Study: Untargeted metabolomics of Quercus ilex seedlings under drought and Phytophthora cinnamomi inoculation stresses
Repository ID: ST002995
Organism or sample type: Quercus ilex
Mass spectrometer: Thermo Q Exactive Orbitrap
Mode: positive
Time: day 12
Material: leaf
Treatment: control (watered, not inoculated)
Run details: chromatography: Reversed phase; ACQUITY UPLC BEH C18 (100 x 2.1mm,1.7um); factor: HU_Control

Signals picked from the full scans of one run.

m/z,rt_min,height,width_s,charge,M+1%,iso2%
240.0749,5.13,1.7e6,4,-,-,-
406.2062,5.13,1.3e6,3,-,-,-
401.1586,5.13,7.9e6,3,1,25,-
419.1691,5.13,3.7e6,3,1,26,-
557.1828,5.13,3.1e6,3,1,27,-
265.1065,5.13,2.5e6,3,1,13,-
475.1929,5.13,2.1e6,3,1,26,-
765.2560,5.14,5.0e6,3,1,41,11
575.2085,5.14,3.2e6,3,1,32,-
167.0699,5.14,1.5e6,4,-,-,-
267.1221,5.14,2.8e6,3,1,14,-
570.2533,5.14,1.9e6,3,1,33,-
197.0805,5.15,5.5e6,3,1,10,-
404.1541,5.15,4.1e6,3,1,20,-
179.0698,5.15,4.0e6,3,1,11,-
369.1173,5.15,3.9e6,3,1,19,-
105.0332,5.15,3.8e6,3,1,8,-
169.1219,5.16,1.1e7,3,1,11,-
109.0646,5.16,7.9e6,3,1,8,-
355.1719,5.16,4.2e6,3,1,19,-
123.1165,5.16,3.5e6,3,1,10,-
365.1336,5.16,8.4e6,3,1,17,3
134.9962,5.16,5.4e6,11,-,-,-
376.2321,5.16,4.0e6,3,1,22,-
331.1744,5.16,2.7e6,3,1,21,-
383.1304,5.16,2.3e6,3,1,18,16
128.1067,5.16,1.5e6,4,-,-,-
225.1091,5.17,1.8e6,3,-,-,-
304.1286,5.17,1.3e6,3,1,20,-
267.1561,5.18,2.3e6,2,1,15,-
406.2428,5.18,1.3e6,3,1,21,-
273.0752,5.18,9.0e6,3,1,15,-
411.1981,5.18,6.3e6,3,1,20,-
529.1880,5.18,3.9e6,3,1,26,-
457.1096,5.18,1.9e6,3,1,24,-
307.1283,5.19,3.6e6,3,1,17,5
315.0704,5.19,3.0e6,3,1,15,-
531.1462,5.19,1.9e6,3,1,27,-
607.2349,5.19,1.6e6,3,1,32,-
219.0986,5.20,9.5e6,3,1,10,-
242.1746,5.20,6.4e6,3,1,14,-
412.2169,5.20,3.9e6,2,1,17,-
447.1464,5.20,1.7e6,3,1,17,-
417.1723,5.21,1.1e7,3,1,18,4
433.1672,5.21,3.6e6,3,1,18,-
489.2302,5.21,2.4e6,2,1,24,-
445.1095,5.21,1.3e6,2,1,26,-
423.1253,5.21,3.4e6,3,1,19,-
389.2163,5.21,1.3e6,3,1,18,-
455.1990,5.22,1.3e6,3,1,21,-
570.2535,5.23,1.1e7,3,1,31,6
251.1272,5.23,6.2e6,4,1,15,-
209.0805,5.23,3.2e6,4,-,-,-
129.0543,5.23,3.2e6,4,-,-,-
202.1434,5.23,2.9e6,3,1,13,-
441.1957,5.23,2.7e6,3,1,18,-
552.2190,5.23,2.3e6,3,1,39,-
598.2846,5.23,2.1e6,2,1,31,-
458.2223,5.23,2.1e6,3,1,21,-
269.1378,5.23,1.7e6,3,1,13,-
423.1852,5.23,1.7e6,2,1,21,-
541.1881,5.23,1.3e6,3,-,-,-
381.1535,5.23,1.3e6,3,-,-,-
623.2298,5.23,2.6e6,4,1,31,-
357.1876,5.23,1.9e6,3,1,20,-
137.1322,5.23,1.7e6,4,-,-,-
483.1463,5.24,7.9e6,3,1,22,4
639.0943,5.24,4.2e6,3,1,33,9
211.0961,5.24,2.6e6,4,1,13,-
531.2036,5.24,1.4e6,3,1,25,-
487.2140,5.24,1.2e7,3,1,23,-
477.1932,5.24,7.2e6,3,1,24,6
371.1669,5.24,5.5e6,3,1,16,-
465.2321,5.24,2.1e6,3,1,23,-
348.2010,5.24,1.8e6,3,1,21,-
169.1219,5.25,6.6e6,3,1,10,-
355.1720,5.25,4.0e6,3,1,16,-
612.3002,5.25,4.0e6,2,1,31,-
567.2421,5.25,3.2e6,3,1,32,-
395.1693,5.25,2.7e6,2,1,21,-
197.0806,5.25,2.3e6,3,1,12,-
566.2344,5.25,2.2e6,3,-,-,-
237.1107,5.25,1.8e6,5,-,-,-
233.1167,5.25,1.5e6,4,-,-,-
531.2218,5.25,1.3e6,3,1,29,-
319.1114,5.25,1.3e6,3,2,30,-
317.1378,5.26,3.8e6,3,1,21,-
505.2033,5.26,3.5e6,2,1,30,-
347.1482,5.27,4.2e6,3,1,21,-
179.0699,5.27,1.8e6,3,-,-,-
209.1142,5.27,1.4e6,3,-,-,-
409.1824,5.27,4.3e6,3,1,25,-
246.1695,5.27,1.7e6,2,-,-,-
431.1668,5.27,1.5e6,3,-,-,-
223.0935,5.28,9.0e6,3,1,11,-
275.0908,5.28,2.6e6,3,1,18,-
571.1985,5.28,1.4e6,3,1,31,-
201.1119,5.28,3.2e6,3,1,11,-
215.1275,5.28,2.2e6,3,-,-,-
129.0543,5.29,3.1e6,3,-,-,-
487.1776,5.29,2.5e6,3,1,25,-
182.1899,5.29,2.3e6,2,1,16,-
179.1063,5.30,9.4e6,3,1,11,-
167.1064,5.30,3.3e6,2,-,-,-
251.0367,5.30,2.2e6,3,1,13,-
393.2263,5.30,1.8e6,2,1,26,-
501.1931,5.30,1.3e6,6,1,23,-
214.1433,5.30,2.9e6,3,1,13,-
489.2299,5.30,2.1e6,4,1,26,-
235.0726,5.30,1.6e6,3,-,-,-
313.0958,5.30,1.4e6,2,-,-,-
451.0861,5.31,3.4e6,3,1,22,-
357.1876,5.31,2.7e6,3,1,17,-
317.1953,5.31,1.9e6,3,1,21,-
383.1305,5.31,2.1e6,3,1,17,-
439.1566,5.31,1.4e6,3,1,19,-
623.2297,5.31,1.4e6,3,1,30,-
473.1773,5.32,4.6e6,3,1,26,-
331.1533,5.32,3.3e6,4,1,22,-
451.1951,5.32,2.2e6,3,1,29,-
247.1299,5.32,1.8e6,5,1,15,-
406.1487,5.32,1.4e6,3,-,-,-
545.1984,5.32,1.3e6,3,1,27,-
611.4478,5.32,1.3e6,3,1,40,-
211.1300,5.32,8.4e6,3,1,11,6
177.0906,5.32,5.8e6,3,1,11,-
465.1720,5.32,4.2e6,2,1,22,-
212.1277,5.33,4.7e6,3,1,11,-
195.1013,5.33,1.9e6,3,-,-,-
142.1224,5.33,5.1e6,3,1,9,-
171.1375,5.33,3.5e6,4,1,12,-
505.2030,5.33,2.3e6,3,1,32,-
515.2087,5.34,7.4e6,3,1,26,4
129.0543,5.34,3.0e6,7,1,7,-
303.0129,5.34,8.6e6,3,1,14,-
134.9962,5.34,5.5e6,4,-,-,-
457.0367,5.34,3.5e6,4,1,22,-
348.7721,5.34,3.4e6,3,2,45,-
395.1304,5.34,2.9e6,3,1,19,-
359.7629,5.34,2.2e6,3,2,39,-
493.2268,5.34,1.6e6,3,1,23,-
199.0598,5.34,1.5e6,3,-,-,-
249.1116,5.35,8.7e6,3,1,15,-
121.1009,5.35,7.4e6,3,1,9,-
109.1010,5.35,5.6e6,4,-,-,-
417.1423,5.35,3.3e6,3,1,18,-
371.1669,5.35,3.0e6,3,1,19,-
181.1219,5.35,2.7e6,3,1,13,-
95.0853,5.35,2.2e6,3,-,-,-
139.1114,5.35,1.8e6,3,-,-,-
267.1222,5.35,1.4e6,3,-,-,-
364.1958,5.35,8.6e6,3,1,20,-
350.2166,5.35,8.3e6,3,1,16,-
267.1561,5.35,4.9e6,3,1,14,-
498.4003,5.35,3.5e6,3,1,30,-
401.1557,5.35,2.9e6,2,1,20,-
470.3692,5.35,2.3e6,3,1,24,-
605.2191,5.35,2.1e6,3,1,33,-
183.1013,5.35,1.4e6,3,-,-,-
387.2005,5.36,4.6e6,3,1,23,-
409.1824,5.36,3.8e6,3,1,22,-
527.1360,5.36,6.1e6,3,1,24,7
335.1329,5.36,2.2e6,3,1,16,-
145.0856,5.36,2.1e6,3,-,-,-
522.1808,5.36,1.8e6,3,1,23,-
169.1219,5.37,5.5e6,3,1,12,-
225.1091,5.37,2.4e6,3,1,12,-
123.1165,5.38,3.9e6,10,1,11,-
503.2088,5.38,9.4e6,3,1,23,5
227.1636,5.38,2.6e6,3,1,16,-
498.2534,5.38,2.0e6,3,1,25,-
465.1716,5.39,3.4e6,2,-,-,-
249.1456,5.39,2.0e6,2,1,13,-
257.1378,5.39,1.4e6,3,-,-,-
172.9776,5.39,1.3e6,6,-,-,-
403.1955,5.39,1.3e6,3,-,-,-
662.2219,5.39,4.7e6,3,1,38,10
431.1668,5.39,1.5e6,4,1,26,-
441.1723,5.39,1.3e6,2,-,-,-
501.1933,5.40,1.7e6,3,1,24,-
383.1303,5.40,1.7e6,3,-,-,-
417.1722,5.40,1.2e7,3,1,20,-
412.2168,5.40,5.9e6,3,1,18,-
467.1515,5.40,2.4e6,5,1,21,-
311.1483,5.41,3.0e6,17,-,-,-
449.2888,5.41,1.2e7,2,1,31,6
515.2088,5.41,1.2e7,3,1,27,4
149.0958,5.41,1.1e7,3,1,12,-
471.2707,5.41,1.0e7,2,1,28,5
101.0595,5.41,9.7e6,3,1,7,5
105.0696,5.41,9.2e6,3,1,9,-
270.2058,5.41,9.1e6,3,1,16,-
135.0801,5.41,7.8e6,3,1,9,-
119.0853,5.41,7.3e6,3,1,11,-
559.2139,5.41,5.1e6,4,1,29,7
109.0645,5.41,4.3e6,3,-,-,-
151.0750,5.41,4.1e6,3,1,9,-
244.1215,5.41,3.5e6,2,2,32,-
177.1269,5.41,3.3e6,3,1,12,-
338.0803,5.41,2.7e6,3,1,19,-
